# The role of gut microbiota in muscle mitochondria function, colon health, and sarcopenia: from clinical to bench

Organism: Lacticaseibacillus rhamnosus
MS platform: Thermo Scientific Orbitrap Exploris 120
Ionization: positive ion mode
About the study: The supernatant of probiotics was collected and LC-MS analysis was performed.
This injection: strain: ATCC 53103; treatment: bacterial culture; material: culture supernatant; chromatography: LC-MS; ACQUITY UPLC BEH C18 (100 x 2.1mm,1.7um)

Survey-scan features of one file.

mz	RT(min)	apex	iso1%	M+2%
606.7	0.88	2.7e6	54	-
340.2	0.88	2.5e6	-	-
702.4	0.88	2.4e6	-	-
851.5	0.88	2.2e6	-	-
597.7	0.88	1.6e6	-	-
96.8	0.88	1.5e6	-	-
843.0	0.88	1.3e6	-	-
629.7	0.90	3.5e6	-	-
70.1	0.90	1.6e6	-	-
209.1	0.90	1.5e6	-	-
260.1	0.90	1.4e6	-	-
140.1	0.90	1.4e6	-	-
311.1	0.91	5.6e6	-	-
923.6	0.91	4.5e6	49	-
607.1	0.91	3.9e6	-	-
924.1	0.91	3.4e6	-	-
607.4	0.91	3.4e6	-	-
259.1	0.91	3.4e6	-	-
717.4	0.91	3.2e6	-	-
836.6	0.91	1.5e6	-	-
754.5	0.91	1.3e6	-	-
886.0	0.91	1.1e6	-	-
86.7	0.92	7.5e6	-	-
902.1	0.92	6.0e6	-	-
701.4	0.92	5.7e6	-	-
916.6	0.92	5.4e6	-	-
808.5	0.92	4.7e6	47	-
936.1	0.92	3.3e6	-	-
888.1	0.92	3.0e6	-	-
801.4	0.92	2.3e6	-	-
489.2	0.92	2.1e6	-	-
622.4	0.92	1.6e6	-	-
146.1	0.93	3.8e6	-	-
847.5	0.93	3.0e6	-	-
228.1	0.93	1.9e6	-	-
290.2	0.93	1.5e6	-	-
86.1	0.93	9.6e5	-	-
87.0	0.93	7.1e5	-	-
282.1	0.94	5.5e6	-	-
267.1	0.94	2.8e6	-	-
598.1	0.94	1.4e6	-	-
227.1	0.94	1.1e6	-	-
621.7	0.95	6.3e6	-	-
901.1	0.95	5.2e6	-	-
960.1	0.95	4.8e6	-	-
82.3	0.95	4.7e6	-	-
852.5	0.95	3.7e6	34	-
381.7	0.95	3.6e6	-	-
894.6	0.95	3.2e6	-	-
852.0	0.95	2.6e6	-	-
960.6	0.95	1.8e6	-	-
612.4	0.95	1.7e6	-	-
844.5	0.95	1.6e6	-	-
488.3	0.95	1.5e6	-	-
763.5	0.95	1.4e6	-	-
591.7	0.95	1.4e6	-	-
588.7	0.95	1.1e6	-	-
71.7	0.95	1.1e6	-	-
120.1	0.95	7.2e5	-	-
769.5	0.96	1.5e6	-	-
649.4	0.97	4.1e6	-	-
622.1	0.97	3.8e6	-	-
887.6	0.97	3.5e6	47	-
923.1	0.97	3.1e6	-	-
91.6	0.97	3.1e6	-	-
615.4	0.97	1.8e6	-	-
776.5	0.97	1.8e6	-	-
762.4	0.97	1.3e6	-	-
211.1	0.98	5.5e6	-	-
922.6	0.98	3.4e6	-	-
193.2	0.98	3.3e6	-	-
798.5	0.98	2.0e6	-	-
641.1	0.98	1.6e6	-	-
910.1	0.98	1.4e6	-	-
621.1	0.99	3.7e6	-	-
258.2	0.99	2.3e6	-	-
223.1	0.99	1.5e6	-	-
807.5	0.99	1.4e6	-	-
214.1	0.99	1.2e6	-	-
118.1	0.99	1.1e6	-	-
82.3	1.01	2.0e6	-	-
157.1	1.01	1.7e6	-	-
1041.6	1.01	1.6e6	-	-
829.5	1.02	7.6e6	41	-
745.4	1.02	6.7e6	-	-
454.3	1.02	3.7e6	-	-
761.4	1.02	3.5e6	-	-
845.4	1.02	2.6e6	-	-
790.4	1.02	2.4e6	-	-
128.1	1.02	1.5e6	-	-
934.5	1.03	6.0e6	-	-
151.1	1.03	4.4e6	-	-
948.1	1.03	3.7e6	-	-
947.6	1.03	2.9e6	-	-
821.5	1.03	2.3e6	-	-
979.6	1.03	1.7e6	-	-
944.6	1.04	2.3e6	-	-
179.2	1.05	2.4e6	-	-
909.6	1.05	2.1e6	-	-
453.7	1.05	2.0e6	-	-
637.1	1.05	1.9e6	-	-
849.6	1.05	1.8e6	-	-
598.4	1.05	9.4e5	-	-
873.5	1.06	7.1e6	35	-
789.4	1.06	5.5e6	-	-
257.1	1.06	4.2e6	-	-
636.4	1.06	4.0e6	-	-
457.3	1.06	3.6e6	-	-
612.7	1.06	2.0e6	-	-
889.4	1.06	2.0e6	-	-
945.1	1.06	1.8e6	-	-
833.5	1.06	1.5e6	-	-
110.1	1.06	1.3e6	-	-
87.2	1.06	1.3e6	-	-
896.1	1.06	1.2e6	-	-
929.1	1.06	1.1e6	-	-
755.0	1.06	8.2e5	-	-
72.0	1.06	7.6e5	-	-
76.9	1.06	7.1e5	-	-
636.1	1.07	2.8e6	-	-
805.4	1.07	2.2e6	65	-
896.5	1.07	1.7e6	-	-
886.6	1.07	1.2e6	-	-
603.4	1.07	1.1e6	-	-
589.0	1.07	8.2e5	-	-
435.3	1.08	4.7e6	-	-
621.4	1.08	2.7e6	-	-
517.2	1.08	2.7e6	-	-
651.4	1.08	2.6e6	-	-
213.1	1.08	1.8e6	-	-
627.4	1.08	1.7e6	-	-
694.4	1.08	1.5e6	-	-
297.2	1.08	1.5e6	-	-
932.1	1.08	1.1e6	-	-
106.5	1.08	7.6e5	-	-
916.1	1.09	5.5e6	-	-
946.1	1.09	2.1e6	-	-
938.6	1.09	2.1e6	-	-
651.8	1.09	2.1e6	-	-
931.6	1.09	1.7e6	-	-
929.6	1.09	1.4e6	-	-
358.2	1.09	1.4e6	-	-
813.5	1.09	1.2e6	-	-
757.4	1.09	1.2e6	-	-
603.1	1.09	1.1e6	-	-
305.1	1.09	1.1e6	-	-
101.6	1.09	7.9e5	-	-
96.6	1.09	6.1e5	-	-
137.0	1.11	4.4e6	-	-
154.1	1.11	2.6e6	-	-
126.1	1.11	5.7e5	-	-
229.1	1.12	2.5e6	-	-
283.1	1.12	2.0e6	-	-
822.0	1.12	1.5e6	-	-
588.7	1.12	8.8e5	-	-
918.1	1.12	8.6e5	-	-
256.1	1.12	7.9e5	-	-
779.5	1.12	6.7e5	-	-
907.0	1.12	5.6e5	-	-
646.4	1.13	2.9e6	-	-
900.6	1.13	2.6e6	-	-
341.2	1.13	1.8e6	-	-
930.3	1.13	1.5e6	-	-
777.0	1.13	1.3e6	-	-
75.0	1.13	6.1e5	-	-
468.3	1.14	1.5e6	-	-
897.5	1.14	9.7e5	-	-
804.5	1.14	9.3e5	-	-
293.1	1.14	9.0e5	-	-
218.1	1.14	9.0e5	-	-
118.1	1.14	7.8e5	-	-
363.2	1.14	6.4e5	-	-
152.1	1.15	5.9e6	-	-
960.1	1.15	3.8e6	27	-
923.1	1.15	2.3e6	-	-
195.1	1.15	2.0e6	-	-
799.0	1.15	1.5e6	-	-
968.1	1.15	1.4e6	-	-
90.1	1.15	9.8e5	-	-
258.1	1.15	7.7e5	-	-
943.7	1.15	5.2e5	-	-
805.0	1.15	4.7e5	-	-
466.8	1.16	7.0e6	-	-
414.8	1.16	6.0e6	-	-
651.1	1.16	4.8e6	-	-
636.8	1.16	3.9e6	-	-
467.8	1.16	3.6e6	-	-
661.1	1.16	3.4e6	-	-
635.7	1.16	3.3e6	-	-
659.1	1.16	3.0e6	-	-
674.1	1.16	3.0e6	-	-
650.4	1.16	2.9e6	-	-
650.8	1.16	2.5e6	-	-
866.1	1.16	2.4e6	-	-
958.1	1.16	2.3e6	-	-
820.5	1.16	2.2e6	-	-
415.3	1.16	2.2e6	-	-
627.1	1.16	1.6e6	-	-
917.1	1.16	1.6e6	-	-
930.6	1.16	1.5e6	-	-
895.6	1.16	1.5e6	-	-
666.4	1.16	1.4e6	-	-
119.1	1.16	1.4e6	-	-
950.6	1.16	1.4e6	-	-
945.3	1.16	1.2e6	-	-
479.8	1.16	1.2e6	-	-
617.7	1.16	1.2e6	-	-
688.8	1.16	1.1e6	-	-
777.5	1.16	1.1e6	-	-
655.4	1.16	1.1e6	-	-
849.6	1.16	9.5e5	68	-
101.6	1.16	9.4e5	-	-
655.1	1.16	8.7e5	-	-
476.2	1.16	8.2e5	-	-
108.1	1.16	7.8e5	-	-
92.1	1.16	6.8e5	-	-
603.7	1.16	6.1e5	-	-
831.5	1.16	5.1e5	-	-
479.3	1.17	2.5e6	-	-
120.1	1.17	1.5e6	-	-
315.1	1.17	1.3e6	-	-
378.2	1.17	1.1e6	-	-
611.1	1.17	6.4e5	-	-
184.1	1.18	6.7e6	-	-
377.7	1.18	3.1e6	-	-
425.8	1.18	1.3e6	-	-
181.1	1.18	1.0e6	-	-
197.1	1.18	9.3e5	-	-
209.1	1.18	5.3e5	-	-
206.0	1.18	5.1e5	-	-
267.1	1.19	2.1e6	-	-
901.2	1.19	1.6e6	-	-
980.1	1.19	1.3e6	-	-
641.1	1.19	1.1e6	-	-
369.2	1.19	9.2e5	-	-
603.4	1.19	8.1e5	-	-
592.1	1.19	7.7e5	-	-
150.1	1.19	6.3e5	-	-
626.4	1.19	6.1e5	-	-
576.3	1.19	5.4e5	-	-
583.4	1.19	5.1e5	-	-
368.7	1.20	2.1e6	-	-
226.1	1.20	1.7e6	-	-
75.0	1.20	7.2e5	-	-
960.1	1.22	4.1e6	-	-
865.6	1.22	2.5e6	-	-
665.4	1.22	1.9e6	-	-
821.0	1.22	1.7e6	-	-
967.6	1.22	1.6e6	-	-
475.7	1.22	1.6e6	-	-
617.1	1.22	1.5e6	-	-
924.6	1.22	1.4e6	-	-
73.3	1.22	1.3e6	-	-
830.0	1.22	1.2e6	-	-
827.0	1.22	1.0e6	-	-
852.0	1.22	1.0e6	-	-
994.6	1.22	9.9e5	-	-
588.4	1.22	9.8e5	-	-
642.4	1.22	8.5e5	-	-
385.2	1.22	7.6e5	-	-
640.8	1.22	6.5e5	-	-
907.1	1.22	5.7e5	-	-
180.1	1.22	4.9e5	-	-
982.1	1.23	3.8e6	-	-
1004.2	1.23	3.7e6	-	-
945.6	1.23	2.7e6	-	-
945.1	1.23	2.0e6	88	-
940.6	1.23	1.7e6	66	-
930.0	1.23	1.4e6	-	-
615.4	1.23	1.3e6	-	-
764.5	1.23	1.1e6	-	-
1004.7	1.23	1.1e6	-	-
995.2	1.23	1.1e6	-	-
973.2	1.23	1.1e6	-	-
933.5	1.23	1.1e6	-	-
655.8	1.23	1.0e6	-	-
951.6	1.23	7.2e5	-	-
975.6	1.23	5.1e5	-	-
284.1	1.23	4.8e5	-	-
615.1	1.24	9.4e5	-	-
944.0	1.24	7.1e5	-	-
380.2	1.24	6.6e5	-	-
244.1	1.25	1.2e6	-	-
298.2	1.25	8.2e5	-	-
436.8	1.26	2.2e6	-	-
888.6	1.26	1.1e6	-	-
931.0	1.26	8.8e5	-	-
931.1	1.26	8.4e5	-	-
777.5	1.26	7.5e5	-	-
156.1	1.26	6.8e5	-	-
186.1	1.27	7.0e6	-	-
89.1	1.27	4.2e6	-	-
900.6	1.27	3.4e6	-	-
166.1	1.27	3.0e6	-	-
646.4	1.27	2.5e6	-	-
690.5	1.27	2.3e6	-	-
916.1	1.27	2.2e6	-	-
641.8	1.27	1.7e6	-	-
501.3	1.27	1.3e6	-	-
501.8	1.27	1.2e6	-	-
259.1	1.27	9.0e5	-	-
973.1	1.27	8.2e5	-	-
929.3	1.27	7.2e5	-	-
676.1	1.27	7.0e5	-	-
497.8	1.27	6.2e5	-	-
995.6	1.27	5.6e5	-	-
126.1	1.28	1.4e6	-	-
943.6	1.28	5.4e5	-	-
656.1	1.28	4.7e5	-	-
673.8	1.29	1.4e6	-	-
478.8	1.29	1.3e6	-	-
214.1	1.29	5.9e5	-	-
654.8	1.29	5.4e5	-	-
684.1	1.29	5.4e5	-	-
598.4	1.29	5.3e5	-	-
604.3	1.29	4.6e5	-	-
233.1	1.30	2.8e6	-	-
674.1	1.30	1.8e6	-	-
300.1	1.30	1.3e6	-	-
697.4	1.30	6.8e5	-	-
669.1	1.30	6.5e5	56	-
627.7	1.30	6.2e5	-	-
172.1	1.31	6.4e5	-	-
278.1	1.33	6.7e6	12	-
261.1	1.33	1.5e6	-	-
990.1	1.33	1.1e6	-	-
972.6	1.33	1.0e6	-	-
655.4	1.33	8.1e5	-	-
391.2	1.33	7.6e5	-	-
984.6	1.33	6.8e5	-	-
86.7	1.33	6.5e5	-	-
856.6	1.33	6.3e5	-	-
691.1	1.33	6.1e5	-	-
626.4	1.33	6.0e5	-	-
315.2	1.33	5.4e5	-	-
216.1	1.33	5.4e5	-	-
808.5	1.33	4.9e5	-	-
960.1	1.34	3.6e6	-	-
191.2	1.34	2.8e6	-	-
621.1	1.34	1.6e6	-	-
982.6	1.34	1.2e6	-	-
656.4	1.34	7.9e5	-	-
1004.7	1.34	7.7e5	-	-
670.4	1.34	5.4e5	-	-
113.0	1.35	5.7e6	-	-
510.8	1.35	1.0e6	-	-
201.1	1.36	2.3e6	-	-
155.1	1.36	2.0e6	-	-
313.1	1.36	6.6e5	-	-
230.1	1.36	6.5e5	-	-
257.1	1.36	4.9e5	-	-
912.5	1.37	3.7e6	-	-
713.1	1.37	3.2e6	-	-
711.1	1.37	3.0e6	-	-
87.0	1.37	2.8e6	-	-
715.1	1.37	2.7e6	-	-
169.1	1.37	2.2e6	-	-
340.0	1.37	1.6e6	-	-
936.1	1.37	1.0e6	-	-
703.1	1.37	8.2e5	-	-
287.0	1.37	6.8e5	-	-
1024.2	1.37	6.7e5	-	-
671.1	1.37	5.6e5	-	-
283.1	1.37	5.5e5	-	-
86.1	1.38	3.6e6	-	-
151.1	1.39	5.0e6	12	-
960.2	1.39	2.2e6	40	-
332.1	1.39	1.4e6	-	-
709.1	1.39	1.4e6	-	-
179.0	1.39	1.0e6	-	-
338.0	1.40	1.9e6	-	-
717.1	1.40	1.4e6	-	-
194.1	1.40	1.4e6	-	-
177.0	1.40	1.3e6	-	-
336.1	1.40	1.0e6	-	-
946.6	1.40	8.4e5	-	-
703.5	1.40	6.8e5	-	-
901.1	1.40	6.8e5	59	-
874.1	1.40	6.3e5	-	-
241.1	1.40	4.7e5	-	-
976.1	1.41	6.8e5	-	-
185.1	1.42	7.8e6	-	-
1000.6	1.42	6.5e6	46	-
916.6	1.42	5.1e6	48	19
249.1	1.42	1.7e6	-	-
958.1	1.42	1.5e6	-	-
105.1	1.42	1.5e6	-	-
946.1	1.42	1.4e6	-	-
961.6	1.42	9.9e5	50	-
511.8	1.42	7.4e5	-	-
954.1	1.42	7.4e5	-	-
1023.7	1.42	6.0e5	-	-
511.3	1.42	5.8e5	-	-
106.6	1.42	4.9e5	-	-
250.1	1.44	5.9e6	-	-
1029.1	1.44	9.0e5	-	-
1006.6	1.44	7.5e5	-	-
1028.6	1.44	5.7e5	-	-
122.1	1.45	1.5e6	-	-
557.3	1.45	7.5e5	-	-
